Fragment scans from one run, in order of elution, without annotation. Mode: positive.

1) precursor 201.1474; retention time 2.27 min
mz,intensity
70.0665,11
86.0973,26
110.0733,6
114.0655,5
116.0718,6
122.9457,5
130.0966,6
138.9635,7
140.9602,18
149.0366,5
151.0524,6
156.9753,13
158.9707,42
159.9690,6
167.0482,5
174.9866,36
175.1176,18
176.9798,100
177.9811,4
184.9706,9
194.9908,44
195.0445,5

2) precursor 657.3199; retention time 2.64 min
mz,intensity
138.0544,9
171.1497,13
185.0914,8
187.1105,6
195.0761,9
199.1459,20
212.1021,10
213.0864,22
214.1181,7
244.1294,22
248.0871,18
313.1875,15
327.1313,15
328.1183,7
345.1398,100
346.1445,17
383.1197,6
425.1344,6
442.1575,9
459.1813,20
569.2396,7
657.3281,17

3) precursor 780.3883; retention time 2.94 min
mz,intensity
110.0718,10
227.1018,10
243.1074,16
244.1299,3
245.1111,8
261.1559,7
277.1153,9
326.1712,11
332.1713,5
340.1600,12
341.1600,4
344.1818,10
345.1830,4
406.1593,12
419.2017,4
437.2146,100
438.2181,26
439.2184,5
503.2822,4
762.3773,4
777.3519,4
780.3912,77

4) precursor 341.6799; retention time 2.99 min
mz,intensity
84.0825,4
86.0976,24
102.0554,4
110.0718,100
111.0741,8
122.0719,4
141.0670,5
156.0771,5
159.0752,5
162.0523,3
166.0854,3
207.0861,5
221.1031,8
235.0837,3
249.0985,7
252.1094,6
253.0927,8
261.1002,3
267.1084,8
288.1081,6
306.1194,12
324.1307,14

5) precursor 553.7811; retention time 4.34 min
mz,intensity
86.0975,15
101.0716,5
110.0718,26
120.0811,14
142.1219,5
159.0910,14
181.1086,5
187.1438,100
188.1470,11
209.1038,11
213.1603,4
215.1384,20
221.1031,5
231.1139,6
233.1647,5
243.1326,5
249.0993,5
249.1232,12
267.1092,13
277.1204,9
374.1828,15
503.2311,6

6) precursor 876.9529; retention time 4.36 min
mz,intensity
70.0672,3
86.0977,5
252.1330,10
253.1387,3
254.1477,3
257.1361,3
279.1346,100
280.1361,15
285.1318,4
323.2074,17
324.2112,3
351.2021,41
352.2049,10
464.2869,4
532.2778,3
629.3307,73
630.3339,27
631.3318,5
700.2664,5
742.4122,3
799.3307,6
875.4418,3

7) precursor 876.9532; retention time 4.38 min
mz,intensity
70.0671,6
155.0822,3
187.1072,3
226.1543,3
229.1543,4
252.1319,9
254.1499,4
279.1336,100
280.1346,13
323.2063,14
324.2091,4
351.2021,43
352.2064,10
464.2885,4
506.2513,3
532.2756,4
629.3299,77
630.3309,29
631.3327,7
700.2707,5
742.4177,4
799.3293,7

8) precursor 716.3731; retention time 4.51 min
mz,intensity
70.0670,4
86.0976,13
110.0713,4
120.0818,8
173.0905,4
187.1071,100
187.1482,4
188.1108,9
201.0883,7
201.1242,3
211.1457,5
215.1348,4
217.0783,3
229.1518,12
244.0946,4
300.1924,5
342.2018,7
373.1324,3
392.2205,7
460.1711,4
536.2384,3
573.2509,7

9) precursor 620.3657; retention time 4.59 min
mz,intensity
86.0977,12
120.0811,13
148.0027,8
229.1182,15
279.1701,13
289.9438,7
331.9548,9
342.2034,9
351.9626,7
393.9698,20
413.9757,12
415.9721,13
455.9879,16
466.2358,8
475.9929,23
477.9899,37
484.2500,9
502.2599,9
520.2673,9
540.0069,100
541.0092,9
558.0178,37

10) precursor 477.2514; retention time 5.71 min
mz,intensity
95.0850,2
147.1148,3
395.2280,3
413.2383,5
431.2458,31
432.2478,6
449.2582,100
450.2595,35
451.2649,5
467.2657,5

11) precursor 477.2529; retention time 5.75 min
mz,intensity
95.0876,6
119.0862,5
133.1018,8
135.1154,6
147.1171,4
149.0941,7
159.1208,4
161.1345,5
175.1481,4
189.1646,5
193.1251,4
230.1569,4
413.2424,9
431.2470,39
432.2550,8
449.1805,6
449.2560,100
450.2170,4
450.2589,36
451.2689,7
467.2573,4
475.3387,4

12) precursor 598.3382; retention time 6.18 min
mz,intensity
146.0606,7
159.1179,5
162.0541,100
163.0583,15
190.0499,56
191.0562,6
208.0601,94
209.0637,12
245.1525,4
337.2537,6
355.2631,66
356.2671,16
462.2668,4
513.3013,4
529.3174,8
531.3270,4
547.3287,9
548.3323,4
575.3236,9
577.3387,15
593.3316,5
595.3524,8

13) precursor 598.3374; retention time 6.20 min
mz,intensity
146.0600,6
162.0554,100
163.0581,7
190.0492,43
191.0525,8
208.0606,99
209.0643,13
245.1546,5
337.2542,7
355.2628,50
356.2656,27
462.2699,7
511.3212,7
529.3179,10
531.2908,6
547.3307,9
575.3252,28
576.3251,12
577.3447,14
578.3487,5
593.3323,12
594.3314,8

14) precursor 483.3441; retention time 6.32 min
mz,intensity
107.0847,5
135.1157,4
147.1151,4
177.1613,3
357.2765,6
413.2359,3
437.2616,27
438.2688,7
449.2588,6
481.3186,5
483.3441,100

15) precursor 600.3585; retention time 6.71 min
mz,intensity
559.3319,7
575.2878,3
577.3418,100
578.3449,39
579.3489,7
595.3513,45
596.3514,15
597.3555,4

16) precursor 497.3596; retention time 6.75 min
mz,intensity
109.1019,6
124.0409,6
147.1175,6
163.1464,7
175.1443,6
201.1605,8
245.1908,6
303.2367,6
399.3236,8
457.3684,8
495.3087,25
495.3417,30
497.3583,100

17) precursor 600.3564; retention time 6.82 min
mz,intensity
185.1317,3
208.0636,3
279.2359,3
469.3052,3
513.2793,4
515.3007,3
531.3008,6
532.2912,3
549.3094,5
559.3359,7
575.2853,6
575.3270,4
577.3433,100
578.3464,30
579.3470,4
595.3552,33
596.3550,12
597.3623,4

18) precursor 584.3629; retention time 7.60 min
mz,intensity
543.3360,6
559.2955,3
561.3464,100
562.3503,39
563.3528,9
579.3566,43
580.3608,16
581.3626,5

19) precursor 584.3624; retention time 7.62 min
mz,intensity
203.1776,2
261.2200,2
279.2321,4
543.3357,6
559.2924,2
561.3467,100
562.3506,30
563.3582,6
579.3594,37
580.3624,12
581.3599,3

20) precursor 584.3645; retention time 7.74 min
mz,intensity
279.2323,9
541.3224,6
543.3372,4
558.0204,8
559.3314,85
560.2509,4
560.3326,27
561.2492,5
561.3480,100
562.3447,27
563.3426,6
577.3401,38
578.3368,9
579.3612,32
580.3657,14

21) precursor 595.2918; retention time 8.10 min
mz,intensity
453.2433,4
462.2417,3
535.2711,30
536.2731,8
567.2702,3
580.2632,7
581.2682,4
595.2908,100

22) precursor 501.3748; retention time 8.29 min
mz,intensity
300.8846,5
499.3388,9
501.3767,100

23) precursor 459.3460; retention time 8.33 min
mz,intensity
165.0927,17
175.1097,6
191.0063,8
457.2731,22
457.3480,100

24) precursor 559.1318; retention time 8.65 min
mz,intensity
223.0624,8
224.0630,10
225.0514,7
287.0093,5
299.0647,8
300.0633,6
301.0604,6
302.0640,5
357.0609,13
559.1331,100

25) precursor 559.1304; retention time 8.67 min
mz,intensity
220.9346,6
223.0615,7
224.0599,5
225.0388,6
225.0585,7
227.0346,6
240.9169,7
299.0641,6
301.0591,5
355.0714,6
357.0665,10
559.1326,100

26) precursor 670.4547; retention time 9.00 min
mz,intensity
233.1739,5
670.4565,100

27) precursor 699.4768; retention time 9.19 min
mz,intensity
117.0923,10
184.8858,6
233.1730,6
699.4808,100

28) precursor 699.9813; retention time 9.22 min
mz,intensity
698.4742,5
699.9761,100

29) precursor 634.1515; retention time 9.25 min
mz,intensity
73.0488,6
223.0689,7
224.0628,6
225.0579,9
226.0584,6
286.0107,10
287.0056,13
288.0078,8
299.0509,6
300.0643,13
301.0594,15
302.0665,6
355.0758,7
356.0702,11
357.0670,24
358.0627,12
359.0627,7
360.0247,8
361.0308,8
390.8531,6
430.0870,7
634.1525,100

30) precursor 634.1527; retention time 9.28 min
mz,intensity
223.0616,17
224.0651,12
226.0610,9
226.9480,8
287.0091,12
288.0122,8
299.0604,9
300.0585,11
301.0613,20
302.0599,8
355.0632,10
356.0737,10
357.0677,27
358.0637,14
359.0653,9
361.0240,23
362.0328,9
373.1018,11
634.1487,100

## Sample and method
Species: Mus musculus
Instrument: maXis
Study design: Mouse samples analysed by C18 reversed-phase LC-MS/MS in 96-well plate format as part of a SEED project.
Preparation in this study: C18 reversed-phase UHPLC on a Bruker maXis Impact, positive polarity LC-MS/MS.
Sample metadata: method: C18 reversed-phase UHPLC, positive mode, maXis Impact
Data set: SEED - select analysis files
